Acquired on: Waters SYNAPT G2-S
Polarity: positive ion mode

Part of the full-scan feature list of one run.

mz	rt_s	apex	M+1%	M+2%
142.961	102	5.8e2	-	-
156.004	102	5.0e2	-	-
210.965	102	4.4e2	-	-
230.889	102	3.8e2	-	-
357.844	102	3.6e2	-	-
166.959	102	3.5e2	-	-
369.834	102	1.3e2	-	-
194.118	107	1.6e3	17	-
111.969	107	8.6e2	-	-
218.868	107	6.5e2	-	-
237.959	107	5.4e2	-	-
273.889	107	4.9e2	-	-
241.884	107	3.9e2	-	-
213.889	107	3.8e2	-	-
246.891	107	3.3e2	-	-
243.898	107	3.0e2	-	-
278.985	107	3.0e2	-	-
119.090	107	2.3e2	-	-
396.794	107	1.5e2	-	-
192.951	110	6.7e2	-	-
193.931	110	4.7e2	-	-
136.932	110	4.7e2	-	-
262.858	110	3.9e2	-	-
178.123	110	3.6e2	-	-
153.008	110	3.4e2	-	-
273.891	110	3.3e2	-	-
255.881	110	3.2e2	-	-
414.264	110	2.8e2	-	-
132.904	110	1.5e2	-	-
103.054	115	1.2e3	-	-
166.086	115	9.0e2	-	-
218.930	115	6.0e2	-	-
192.943	115	5.6e2	-	-
115.980	115	3.6e2	-	-
291.857	115	3.4e2	-	-
193.132	115	3.1e2	-	-
185.985	115	3.0e2	-	-
107.049	115	2.8e2	-	-
288.860	115	2.3e2	-	-
221.164	115	2.3e2	-	-
